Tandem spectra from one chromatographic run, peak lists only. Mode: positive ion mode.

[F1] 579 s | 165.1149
123.088:6 124.086:100 125.071:6 148.085:14 165.111:68

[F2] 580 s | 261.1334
137.069:7 147.064:6 165.057:9 176.064:8 190.151:6 201.104:6 203.109:5 216.140:6 242.168:10 259.164:13 261.130:100

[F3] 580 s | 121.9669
95.057:26 121.968:100

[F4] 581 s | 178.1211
91.054:14 119.044:17 122.071:6 132.107:11 136.114:4 137.040:6 137.072:5 138.103:7 147.079:6 150.059:6 151.088:12 178.124:100

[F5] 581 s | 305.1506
87.979:23 91.060:25 104.005:21 136.046:32 138.914:24 154.992:33 162.066:28 168.040:17 178.131:22 190.000:30 190.019:22 212.201:19 212.237:100 213.243:20 303.028:22 303.131:24

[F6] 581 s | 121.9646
81.046:15 82.068:30 98.949:13 106.068:12 121.965:100

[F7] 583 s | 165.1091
83.059:6 98.069:4 124.085:100 125.036:5 137.078:4 147.091:5 148.088:10 165.112:56

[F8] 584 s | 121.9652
105.067:14 121.964:100

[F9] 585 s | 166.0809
84.045:5 124.087:100 125.069:8

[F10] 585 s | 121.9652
80.052:38 121.962:100

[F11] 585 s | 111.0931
84.053:7 97.008:7 111.091:100

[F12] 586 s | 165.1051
80.947:8 96.925:8 97.078:8 107.052:9 109.080:11 123.017:10 123.087:20 124.085:100 124.112:11 125.069:32 125.168:5 132.070:8 137.105:6 147.094:6 148.085:28 149.080:5 162.995:10

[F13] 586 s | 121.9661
121.075:30 121.964:55 122.070:100 122.098:66

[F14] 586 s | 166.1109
83.060:6 124.087:100 125.085:20 126.068:4 148.084:8

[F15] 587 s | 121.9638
82.063:27 121.963:100

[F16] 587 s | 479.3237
98.985:15 140.905:5 147.009:5 168.035:7 168.976:8 183.061:6 226.953:7 234.020:5 250.179:5 267.167:7 284.980:5 287.153:5 310.967:6 311.132:9 320.160:5 396.356:6 415.278:6 435.314:7 441.811:6 465.377:5 477.202:5 479.323:100

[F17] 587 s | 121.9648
82.065:21 121.965:100

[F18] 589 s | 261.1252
90.977:100 124.092:32 125.033:39 126.025:61 139.866:42 159.120:36 162.141:36 176.041:36 185.003:25 221.010:43 242.092:44 259.121:29

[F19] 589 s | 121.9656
93.059:25 121.968:100

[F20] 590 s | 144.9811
104.046:5 121.966:100 131.962:27 144.980:26

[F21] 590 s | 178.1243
91.055:7 119.048:36 120.078:4 135.094:3 136.060:3 137.096:3 149.082:11 164.094:3 176.125:3 178.123:100

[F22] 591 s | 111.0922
108.519:14 111.092:100

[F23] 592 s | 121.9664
82.067:13 107.061:21 121.965:100

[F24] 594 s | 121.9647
103.953:9 121.964:100

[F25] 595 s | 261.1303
126.026:5 137.055:3 138.182:5 161.070:6 176.079:4 184.103:3 201.111:4 218.118:5 261.129:100

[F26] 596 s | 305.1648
82.024:25 91.056:80 92.058:54 147.010:27 155.966:53 168.129:41 170.030:63 190.014:23 196.012:39 212.238:100 213.239:77 219.925:40 303.146:30 303.314:24

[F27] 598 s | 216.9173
80.947:100 82.949:43 90.975:85 118.089:30 132.988:25 136.069:24 171.012:23 175.048:33 175.099:24 177.070:29 186.091:29 188.161:24 200.125:20 215.257:24

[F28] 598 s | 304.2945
88.074:6 90.976:9 91.053:34 104.007:16 147.007:9 148.008:8 150.996:5 151.011:5 155.952:10 168.038:40 177.054:7 187.126:9 190.015:19 212.234:11 213.241:9 256.263:9 258.009:13 302.301:8 304.298:100

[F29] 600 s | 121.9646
83.059:5 121.965:100

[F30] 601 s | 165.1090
83.060:11 84.047:7 107.058:6 124.087:100 125.071:6 148.089:12 165.111:66

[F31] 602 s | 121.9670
103.955:13 104.094:10 121.966:100

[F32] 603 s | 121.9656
80.050:13 95.060:16 121.966:100

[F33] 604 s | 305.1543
80.945:8 83.031:8 90.974:7 91.051:12 113.059:7 136.040:6 147.018:24 152.004:6 155.955:6 168.037:15 170.025:15 174.063:6 189.996:7 190.021:25 190.091:11 212.233:17 227.155:9 258.017:6 287.150:7 303.146:12 303.286:8 305.156:100

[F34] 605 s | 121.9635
95.063:7 121.966:100

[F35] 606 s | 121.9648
121.076:16 121.966:100 122.073:21 122.098:26

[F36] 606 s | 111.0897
97.008:8 108.517:6 111.092:100

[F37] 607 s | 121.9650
103.955:5 121.966:100

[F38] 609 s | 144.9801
121.965:100 131.961:24 144.983:31

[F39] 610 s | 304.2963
90.978:13 91.053:10 95.084:16 151.012:9 168.037:24 170.036:11 179.019:12 190.024:24 191.018:22 212.239:62 213.243:25 214.942:7 302.295:7 304.299:100

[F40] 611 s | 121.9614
81.055:11 82.064:9 107.074:8 121.963:100

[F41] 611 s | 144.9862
121.965:100 131.961:13

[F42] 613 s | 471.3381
79.053:39 104.009:50 132.987:56 138.139:52 148.009:76 148.978:52 151.011:100 162.995:54 226.974:46 233.023:85 257.184:41 300.994:44 307.159:41 345.229:41 400.998:69 405.063:43 410.190:54 453.302:41 455.538:52 467.215:44 469.160:43 469.406:44

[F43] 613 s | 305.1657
87.977:30 91.055:88 91.070:46 92.057:32 120.060:34 151.007:26 151.144:31 168.041:100 169.036:69 170.033:42 172.985:42 178.022:32 187.054:27 189.990:31 190.022:86 191.019:34 212.232:68 213.240:38 239.019:22 259.005:36 303.142:49

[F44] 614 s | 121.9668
82.066:5 121.964:100

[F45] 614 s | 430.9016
90.977:10 111.127:13 158.962:25 159.102:12 162.997:13 168.034:10 184.894:9 190.023:8 204.984:8 215.994:12 226.948:100 234.017:8 254.949:8 294.933:17 297.922:9 298.019:7 315.967:9 413.341:8 428.300:10 428.721:10 429.279:45 429.313:22

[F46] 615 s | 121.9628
95.059:3 121.965:100

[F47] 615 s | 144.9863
121.965:100 131.961:22

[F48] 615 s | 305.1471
87.977:21 91.054:73 104.008:76 118.972:23 151.009:33 168.041:100 169.033:32 170.029:60 189.982:20 190.018:85 191.018:24 196.993:38 212.202:21 212.234:27 236.991:23 246.105:24 258.001:15 303.145:70

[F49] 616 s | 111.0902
95.071:5 109.009:7 111.091:100

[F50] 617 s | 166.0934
83.064:5 124.086:60 125.083:9 166.097:100

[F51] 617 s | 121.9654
82.061:10 121.965:100

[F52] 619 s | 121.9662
82.064:16 121.966:100

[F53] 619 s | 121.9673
121.072:4 121.868:5 121.943:4 121.965:100 122.030:3 122.072:13 122.096:9

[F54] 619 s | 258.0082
87.976:36 88.977:7 90.976:100 104.007:23 105.004:9 124.084:7 145.089:8 147.017:9 175.062:7 190.020:20 190.903:5 218.132:5 240.264:9 256.165:8

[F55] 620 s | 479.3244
90.975:11 98.985:4 124.939:6 155.018:5 201.202:5 204.996:5 211.022:6 220.954:5 233.009:4 251.011:5 268.082:8 274.977:6 291.198:6 311.136:14 316.972:6 319.233:5 320.020:5 354.990:4 417.297:5 419.211:8 432.361:5 479.323:100

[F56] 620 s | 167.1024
84.044:6 124.086:100 125.072:10 125.089:15 126.097:4 151.007:5

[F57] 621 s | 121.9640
95.059:5 121.966:100

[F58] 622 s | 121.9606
120.077:100

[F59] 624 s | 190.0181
87.975:23 91.089:8 104.007:100 105.002:13 122.017:7 123.082:7 125.075:10 147.014:22 151.090:8 151.106:7 163.093:9 165.984:5 172.038:12

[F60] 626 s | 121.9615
121.074:3 121.964:100 122.073:11 122.094:18

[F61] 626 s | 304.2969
88.075:10 91.053:7 104.011:7 127.041:12 147.014:7 148.007:17 151.025:6 167.004:6 168.038:17 169.042:10 170.027:7 190.017:39 191.010:8 201.024:6 205.986:6 212.235:20 213.246:12 214.999:7 235.085:7 258.005:7 302.303:7 304.299:100

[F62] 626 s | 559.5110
87.045:4 87.979:5 141.049:4 158.964:12 188.916:5 216.987:5 223.005:7 226.950:6 246.157:4 252.967:4 254.975:5 289.171:5 326.852:4 326.945:4 353.934:4 491.012:5 493.918:5 494.216:5 557.326:5 557.387:12 557.482:4 559.515:100

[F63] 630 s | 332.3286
91.053:32 124.082:8 163.995:6 240.267:76 254.114:7 318.042:5 330.168:6 332.333:100

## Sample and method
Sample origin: Homo sapiens
Acquired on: maXis impact HD
Sample: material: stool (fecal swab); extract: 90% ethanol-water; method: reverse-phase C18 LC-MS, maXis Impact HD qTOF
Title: American Gut Phase 1 - Metabolomics
Accession: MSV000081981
